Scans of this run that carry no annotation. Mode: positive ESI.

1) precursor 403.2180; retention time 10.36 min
#Product m/z	rel_int
118.916	285
136.933	285
142.971	570
175.032	367
199.152	353
222.134	326
222.175	258
230.123	299
233.150	407
234.899	334
234.910	1000
234.921	465
234.932	244
249.053	380
262.966	339
263.075	258
264.114	312
270.839	353
284.103	421
313.201	380
325.205	272
333.170	638
342.255	489
347.024	560
347.037	390
350.060	462
361.345	258
363.181	638
386.274	475

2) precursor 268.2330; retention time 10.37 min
#Product m/z	rel_int
57.077	29
71.087	25
88.074	109
88.078	52
88.084	21
102.088	31
102.095	59
116.113	24
186.185	1000
187.190	81
200.149	20

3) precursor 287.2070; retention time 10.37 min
#Product m/z	rel_int
81.075	594
93.978	562
95.087	406
97.104	672
117.068	297
118.922	344
123.119	609
135.117	297
143.048	312
145.071	344
147.112	328
157.101	359
159.112	312
161.058	297
164.075	375
164.921	297
164.929	328
165.075	328
172.084	297
173.060	781
174.092	297
206.035	641
225.045	438
229.095	375
230.110	297
240.969	484
241.192	359
244.119	375
245.130	312
246.089	312
249.066	359
259.134	297
259.144	375
272.076	312
273.133	312
273.166	1000

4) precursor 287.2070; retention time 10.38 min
#Product m/z	rel_int
69.075	284
71.080	216
79.050	182
85.104	182
93.070	441
95.085	173
105.026	216
105.070	190
107.084	251
111.107	182
118.916	190
128.063	199
131.090	173
133.072	173
136.919	182
141.069	173
147.124	173
150.135	415
161.099	674
176.054	346
177.108	182
187.079	207
191.070	233
217.110	173
231.115	173
245.127	354
253.211	182
257.154	173
259.105	225
259.145	182
260.199	173
272.120	182
272.137	241
272.151	351
273.112	173
273.158	1000

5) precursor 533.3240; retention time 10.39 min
#Product m/z	rel_int
143.082	575
145.103	758
173.120	545
177.164	787
180.074	758
218.184	545
250.097	575
299.015	545
317.212	667
323.151	758
326.056	758
354.668	1000
371.038	636
399.269	575
410.132	636
411.137	758
412.140	727
421.253	606
446.258	727
455.214	575
456.324	697
469.189	758
470.195	575
492.147	818
493.337	545
497.332	575
502.114	727
515.309	575
528.918	697

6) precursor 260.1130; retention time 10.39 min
#Product m/z	rel_int
95.083	27
107.050	30
116.963	30
118.920	97
127.023	55
129.067	31
133.095	27
134.094	33
136.929	335
136.941	106
147.069	45
149.133	40
162.967	30
177.948	30
189.112	28
195.035	62
200.160	45
202.169	67
204.110	62
216.161	36
218.080	30
218.116	31
230.090	27
230.101	126
231.100	67
231.117	91
234.040	30
243.101	30
244.097	23
244.112	116
244.122	54
245.083	27
245.121	1000
246.118	142
246.130	54
258.121	27

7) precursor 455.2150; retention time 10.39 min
#Product m/z	rel_int
79.055	381
82.947	171
101.056	200
112.125	1000
117.096	228
138.063	181
143.128	247
149.021	171
149.067	257
151.149	247
158.962	181
159.123	171
160.123	343
200.192	190
200.207	257
207.040	238
225.090	266
282.274	171
306.193	190
311.085	352
328.238	228
338.183	219
342.266	181
356.727	228
372.160	190
372.250	314
373.189	286
373.350	171
374.195	257
395.182	228
395.198	476
414.242	238
415.192	257
415.293	682
427.217	190
438.206	190

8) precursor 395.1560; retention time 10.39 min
#Product m/z	rel_int
98.101	198
123.040	209
165.042	319
193.112	198
195.002	220
196.949	297
198.911	220
199.027	209
201.920	220
211.098	242
215.037	374
239.129	275
257.156	264
257.223	231
275.126	220
291.842	209
292.209	220
313.812	198
335.187	209
336.263	275
354.193	209
354.225	198
355.210	231
355.227	1000

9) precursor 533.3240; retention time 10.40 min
#Product m/z	rel_int
87.048	343
112.111	286
135.127	471
150.141	257
175.106	414
175.133	386
196.209	471
222.169	371
242.030	371
286.190	1000
305.913	257
327.068	357
365.152	314
366.119	343
372.262	443
379.099	257
385.179	400
395.173	343
409.132	414
410.142	257
411.133	300
417.288	357
435.225	386
451.121	286
451.148	343
452.029	300
453.287	272
467.114	257
472.348	400
488.305	486
488.339	286
489.281	300
489.320	457
497.349	300
515.335	300
516.331	286

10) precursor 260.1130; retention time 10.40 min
#Product m/z	rel_int
97.042	44
98.963	31
107.083	29
109.101	52
118.899	41
118.916	38
118.924	137
122.071	28
136.936	529
137.093	28
144.074	50
149.099	40
169.078	72
170.083	28
177.030	58
183.037	29
184.111	38
187.102	35
189.059	32
201.059	63
202.076	32
217.100	83
230.088	35
230.094	80
232.110	31
232.122	177
244.119	156
245.120	1000
246.124	29
246.140	47
257.289	46
258.130	64

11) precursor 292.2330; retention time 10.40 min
#Product m/z	rel_int
81.071	276
91.053	609
94.065	219
98.066	1000
99.048	295
123.109	238
125.042	200
126.086	286
136.126	238
158.092	248
164.150	276
165.131	257
166.120	209
177.163	219
177.809	295
180.140	238
185.891	314
195.104	200
196.090	219
209.125	248
210.187	248
210.993	219
211.066	238
221.124	952
222.133	229
223.133	314
232.961	200
235.132	514
236.149	200
237.150	200
249.148	419
262.042	219
263.092	229
263.156	355
263.170	229
277.198	295

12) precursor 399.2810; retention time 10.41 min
#Product m/z	rel_int
70.063	228
81.078	446
100.107	261
121.108	261
133.086	196
147.066	305
151.069	217
157.101	326
165.087	217
170.990	207
171.031	217
186.135	305
213.047	196
225.157	391
228.923	272
234.113	196
237.080	217
239.081	326
242.175	196
247.163	196
250.060	239
277.158	533
301.232	261
315.147	196
315.161	272
315.180	305
334.985	239
337.209	217
359.140	272
359.242	326
365.197	207
367.162	217
382.279	315
399.278	1000

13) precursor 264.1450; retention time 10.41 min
#Product m/z	rel_int
117.038	144
118.933	245
119.045	144
136.935	317
145.107	151
148.035	202
171.113	173
177.170	685
179.137	173
183.110	144
183.116	215
191.140	288
194.105	151
195.127	209
197.867	216
205.017	144
207.034	188
207.098	144
207.113	656
207.130	303
208.125	188
221.115	245
221.127	1000
222.129	661
222.138	173
223.110	173
234.121	159
234.137	671
235.111	238
235.132	591
235.145	185
236.138	390
236.162	202
248.113	188
249.144	381
249.158	852

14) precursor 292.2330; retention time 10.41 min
#Product m/z	rel_int
83.089	310
91.050	634
95.092	338
119.085	338
123.117	310
131.096	465
136.131	338
136.889	352
137.129	310
145.102	366
151.110	282
154.905	662
159.112	282
163.107	338
182.097	310
188.006	549
192.964	747
195.926	380
195.936	704
196.958	873
204.044	296
208.166	549
210.091	423
210.965	338
222.121	648
223.135	423
235.137	1000
236.097	324
236.971	352
248.072	352
248.137	324
248.157	352
249.146	549
267.029	380
276.176	507
290.229	310

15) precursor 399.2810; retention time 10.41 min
#Product m/z	rel_int
81.072	264
95.084	218
144.090	241
148.085	230
156.137	218
171.017	368
175.150	230
189.023	241
197.081	414
204.925	207
209.111	230
222.038	287
225.149	287
243.065	299
258.113	207
264.309	207
271.020	230
275.160	287
285.134	207
288.266	310
289.249	230
304.804	230
315.158	1000
318.770	391
321.177	310
335.208	207
340.261	356
358.146	230
358.230	230
359.167	299
359.246	207
364.388	230
381.228	379
381.292	356
397.757	207

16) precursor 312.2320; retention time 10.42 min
#Product m/z	rel_int
67.054	139
81.071	161
95.085	108
105.070	99
109.096	103
121.108	130
124.124	184
141.055	139
163.156	148
188.928	327
202.121	99
209.968	170
211.065	184
214.032	94
217.193	157
224.150	175
225.076	224
227.174	103
228.180	108
229.160	94
230.151	94
239.102	238
242.187	130
243.127	108
253.104	179
256.171	94
268.072	99
268.198	126
280.080	134
281.080	94
283.112	134
285.232	103
294.226	117
296.146	166
296.164	112
312.231	1000

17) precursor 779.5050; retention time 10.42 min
#Product m/z	rel_int
98.980	6
137.058	7
158.099	25
165.095	9
227.057	7
374.964	8
383.166	7
410.218	7
447.259	8
451.252	6
459.212	7
476.152	12
501.168	7
511.170	7
539.682	10
603.221	12
605.490	7
611.101	8
629.581	12
644.363	8
664.435	8
686.115	13
693.271	11
694.107	7
711.381	10
711.407	10
724.591	7
734.235	9
734.372	10
734.395	7
739.459	7
743.208	7
749.791	8
758.883	7
764.815	7
779.514	1000

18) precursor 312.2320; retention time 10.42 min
#Product m/z	rel_int
79.053	348
85.067	455
93.027	214
93.067	188
107.087	250
109.094	170
110.971	205
117.067	179
121.059	196
121.098	402
123.116	259
124.118	179
139.114	179
141.917	196
145.102	188
151.150	188
155.074	232
159.088	170
170.114	402
185.129	723
190.122	179
197.097	214
200.143	196
213.154	375
214.128	196
219.065	179
223.109	214
225.071	196
231.863	179
239.090	1000
240.179	214
254.194	205
282.219	188
284.241	589
294.222	357
296.157	795

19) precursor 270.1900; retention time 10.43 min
#Product m/z	rel_int
91.053	105
101.041	100
107.054	124
121.067	114
124.082	105
130.075	129
151.080	100
168.092	149
169.114	189
171.111	1000
172.089	109
173.056	100
175.910	169
185.114	408
186.126	100
188.088	100
196.094	119
198.123	229
200.204	234
201.126	189
203.094	119
208.111	100
213.131	119
224.142	105
225.119	164
227.077	453
228.149	134
229.082	129
241.183	100
243.176	124
252.820	109
254.189	124
255.111	204
255.199	114
256.101	109
256.179	100

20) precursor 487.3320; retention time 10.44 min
#Product m/z	rel_int
123.121	16
131.080	21
137.058	16
159.035	18
164.929	16
167.141	16
173.810	16
184.108	16
209.109	42
210.183	16
211.985	16
233.218	16
263.034	29
292.962	20
315.080	19
319.135	18
339.031	23
341.024	16
358.131	16
361.189	136
362.147	16
364.181	16
365.103	30
365.146	77
400.266	16
401.138	23
405.152	17
406.205	18
406.224	16
406.269	30
423.369	29
428.245	39
444.326	24
470.297	20
470.348	27
487.327	1000

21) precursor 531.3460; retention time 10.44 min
#Product m/z	rel_int
88.081	11
100.110	11
175.133	13
189.072	14
231.160	12
238.924	12
240.177	12
242.169	11
264.166	11
269.159	13
289.162	11
308.127	11
329.185	11
331.229	11
335.971	19
345.248	13
362.172	11
362.185	15
363.128	12
368.208	11
397.979	12
400.458	11
409.126	21
409.146	21
411.321	15
426.190	14
454.271	11
470.321	12
473.333	11
473.366	14
486.413	14
490.296	11
491.311	12
531.351	1000

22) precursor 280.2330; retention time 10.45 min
#Product m/z	rel_int
67.054	69
69.069	78
69.073	185
72.085	105
79.055	108
81.069	357
81.074	276
83.089	174
91.049	82
91.056	228
93.071	248
95.086	1000
97.102	192
100.077	83
105.072	129
107.088	198
108.095	68
109.095	81
109.103	484
111.079	103
119.087	169
121.103	311
123.078	96
123.117	149
133.102	247
135.121	85
137.134	119
147.121	277
149.134	174
161.131	86
163.155	68
198.187	71
201.052	259
202.050	230
245.226	96
263.240	94

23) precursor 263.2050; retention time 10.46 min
#Product m/z	rel_int
67.054	427
77.041	235
79.054	380
79.062	218
81.067	555
81.074	315
83.091	256
91.054	329
93.073	535
95.086	1000
105.068	339
105.076	273
107.081	275
107.087	327
109.099	295
118.920	244
119.082	419
121.100	201
133.101	280
161.134	201
174.144	235
178.080	226
192.089	348
193.102	215
194.098	209
194.111	188
207.104	867
207.115	623
208.115	359
220.122	184
221.125	715
234.131	256
236.155	179
248.143	353
249.058	239
249.155	188

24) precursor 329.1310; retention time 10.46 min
#Product m/z	rel_int
61.031	116
78.984	146
85.101	146
111.002	250
111.013	207
121.095	110
129.016	244
129.020	571
129.033	293
139.004	402
144.089	159
174.127	116
187.110	293
187.795	134
195.070	116
204.182	152
205.126	122
213.138	146
223.142	201
228.079	122
238.086	134
256.127	110
260.182	122
274.119	122
289.281	1000
301.058	128
312.179	122
324.287	116

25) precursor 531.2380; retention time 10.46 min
#Product m/z	rel_int
107.049	237
133.107	237
143.056	258
147.990	258
191.132	278
193.093	505
252.985	196
254.141	278
303.084	196
312.193	247
317.106	196
345.207	227
360.198	216
370.904	196
409.141	196
411.296	570
411.304	196
428.414	206
430.299	196
436.182	206
443.205	247
445.291	340
448.297	247
451.310	1000
469.343	216
482.336	320
485.376	268
490.216	557
491.289	742
491.346	505
496.368	278
501.556	340
516.913	196

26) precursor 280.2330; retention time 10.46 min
#Product m/z	rel_int
67.054	127
69.071	174
79.051	74
79.056	152
81.070	447
81.076	147
83.086	202
84.079	59
91.053	225
93.071	238
95.087	1000
97.097	133
97.103	228
105.068	133
105.073	197
107.086	213
109.101	307
109.109	53
111.081	83
119.085	109
119.090	244
121.101	202
121.112	103
123.119	181
133.101	281
133.108	79
135.114	68
139.113	66
147.117	142
149.136	70
161.141	133
179.178	66
202.049	365
223.130	84
245.227	151
263.232	57

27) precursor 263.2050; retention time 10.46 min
#Product m/z	rel_int
55.056	92
67.057	214
67.061	168
79.054	279
81.069	281
81.078	126
93.066	80
95.083	135
95.090	397
105.071	224
107.087	64
109.071	78
109.099	202
109.104	158
118.916	76
119.087	81
121.104	103
123.120	71
133.097	65
134.109	60
136.935	175
161.131	65
179.095	89
194.100	126
207.099	428
207.108	1000
208.117	166
220.107	65
220.119	106
221.128	237
234.127	108
234.142	114
235.141	165
248.071	69
248.145	107
248.158	108

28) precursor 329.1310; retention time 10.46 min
#Product m/z	rel_int
68.996	93
95.087	119
111.004	98
111.010	295
129.018	1000
131.090	181
138.995	114
139.001	207
154.077	93
158.068	98
160.129	93
161.050	130
164.930	161
171.114	259
187.113	130
213.072	316
228.169	104
247.926	124
255.104	93
262.117	93
267.126	93
285.783	104
289.196	161
289.281	93
297.166	93

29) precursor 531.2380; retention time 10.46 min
#Product m/z	rel_int
275.210	884
295.146	384
319.229	674
390.067	372
409.150	815
432.250	558
450.167	1000
451.296	419
492.171	488
508.385	500
517.959	384

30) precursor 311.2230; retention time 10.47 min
#Product m/z	rel_int
69.072	599
71.087	372
81.062	240
91.060	432
95.046	228
95.082	719
96.956	264
97.102	820
99.967	228
107.095	899
109.098	228
109.111	252
123.125	719
137.136	503
149.131	228
151.149	743
152.151	228
163.149	300
174.095	288
190.040	312
191.175	228
205.042	563
205.096	755
211.029	264
215.152	288
227.091	396
241.183	240
259.258	324
261.259	552
265.135	240
266.196	264
269.189	479
283.050	252
293.205	528
297.251	288
311.219	1000

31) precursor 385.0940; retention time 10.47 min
#Product m/z	rel_int
97.069	74
101.069	141
122.066	85
129.029	85
165.091	134
170.103	116
174.089	70
187.093	92
203.917	63
208.061	70
214.861	92
215.101	74
219.176	85
233.096	148
235.110	63
254.957	257
257.071	70
271.168	63
277.182	63
286.174	225
304.102	127
313.211	63
324.315	63
327.206	70
338.660	81
343.232	109
344.137	85
344.212	74
344.252	70
345.135	63
345.151	85
345.217	1000
345.235	133

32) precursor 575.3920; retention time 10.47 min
#Product m/z	rel_int
79.058	309
120.973	441
138.119	265
166.095	677
176.107	309
188.102	338
214.104	368
231.059	294
237.145	530
252.107	294
256.267	441
262.220	353
273.061	309
281.074	265
300.914	353
302.087	692
318.209	382
323.136	382
326.196	574
419.160	382
434.956	265
452.178	382
452.803	441
487.365	368
488.872	515
491.213	338
527.472	353
529.293	441
532.384	368
539.266	353
539.479	1000
552.313	353

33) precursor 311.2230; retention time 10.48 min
#Product m/z	rel_int
77.041	338
81.070	366
83.089	277
95.084	366
103.020	366
107.088	310
109.100	676
109.111	338
121.105	282
123.118	394
135.115	296
149.136	1000
150.147	574
159.088	620
159.109	408
164.988	366
171.107	408
177.170	747
191.179	549
193.078	592
201.135	549
205.193	352
210.131	324
226.198	465
227.166	310
227.175	435
229.089	296
230.156	310
234.146	324
240.175	310
245.229	563
261.260	648
266.104	380
269.211	408
281.184	465
293.179	296

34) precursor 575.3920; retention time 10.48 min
#Product m/z	rel_int
117.960	325
133.089	377
149.018	364
166.095	390
169.096	273
172.074	260
219.114	325
235.035	312
260.171	338
281.178	312
311.243	260
327.236	364
374.214	247
376.068	247
398.269	727
403.264	338
418.226	1000
440.727	234
457.378	247
494.338	325
494.362	260
496.322	325
501.282	325
513.215	312
515.224	286
531.542	273
534.444	234
541.308	247
549.965	377
558.275	520
565.522	273

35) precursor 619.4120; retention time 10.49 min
#Product m/z	rel_int
114.062	34
130.075	47
133.097	26
142.937	29
159.137	25
252.170	29
341.274	26
366.984	23
374.969	30
397.260	34
401.151	23
408.766	34
412.243	38
415.178	27
444.298	25
445.252	38
470.164	30
481.215	31
492.252	30
503.332	25
504.178	23
504.225	36
537.220	36
538.178	27
571.213	43
578.195	23
602.342	23
603.358	62
607.664	26
619.408	1000

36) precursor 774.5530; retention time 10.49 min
#Product m/z	rel_int
101.061	1000
102.063	82
117.088	55
117.096	38
133.091	69
159.109	48
175.135	38
217.154	223
233.172	79
275.188	82
350.274	53
377.208	60
385.175	115
399.156	49
408.213	44
418.350	38
431.229	60
452.240	46
477.075	46
527.169	64
558.077	46
581.172	108
597.243	42
614.954	49
630.064	40
638.448	49
640.238	44
671.337	38
692.946	38
698.517	44
707.516	44
729.109	44
733.351	91
734.355	48
757.422	55
774.561	249

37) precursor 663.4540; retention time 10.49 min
#Product m/z	rel_int
133.081	24
185.128	19
276.920	19
278.254	33
291.863	21
293.226	19
344.841	18
367.197	25
367.211	20
383.166	20
389.243	17
399.187	17
408.386	19
431.110	18
481.777	22
481.975	23
490.806	17
491.306	18
495.083	18
528.389	28
529.464	18
533.129	22
553.041	18
561.061	23
565.392	18
582.297	19
583.004	32
584.327	19
589.842	17
596.367	19
599.444	18
601.401	27
602.440	18
606.373	18
649.034	19
663.456	1000

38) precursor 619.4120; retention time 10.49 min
#Product m/z	rel_int
71.084	27
112.089	27
147.113	82
191.011	38
227.201	34
253.077	30
298.203	27
335.192	34
341.264	30
343.049	30
355.068	27
359.994	32
390.802	84
397.285	52
403.222	75
406.181	26
423.183	34
437.039	27
438.774	30
455.319	27
461.194	27
472.996	42
478.071	35
489.169	39
495.365	74
532.694	40
544.674	35
579.297	86
598.836	30
611.574	26
619.409	1000

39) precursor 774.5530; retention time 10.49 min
#Product m/z	rel_int
99.081	59
101.058	797
101.064	1000
102.071	151
117.092	136
159.095	124
159.107	81
159.114	99
217.151	490
218.144	83
233.180	127
234.162	91
275.165	71
275.186	59
275.198	125
276.774	65
309.234	62
329.065	56
392.240	59
407.294	74
408.302	56
449.315	65
565.423	59
603.431	56
618.033	97
624.299	59
643.175	74
695.249	94
696.633	127
707.514	74
710.009	59
733.023	62
733.378	103
735.480	59
757.548	133
774.552	566

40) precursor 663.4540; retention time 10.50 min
#Product m/z	rel_int
111.092	16
188.040	18
217.122	24
294.194	13
311.766	13
312.208	13
335.088	12
339.251	12
366.113	12
367.190	12
383.046	13
395.282	17
437.163	23
454.189	14
457.890	25
484.002	18
493.254	32
495.897	12
523.321	12
529.850	12
531.374	12
538.254	12
564.452	14
565.439	38
584.478	14
589.211	13
618.273	14
621.328	12
628.466	12
634.352	23
647.313	13
648.368	17
659.178	12
663.460	1000

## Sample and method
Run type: blank
Project: CoverCrop RootExudates LCMS/MS DDA
Keywords: cover crops
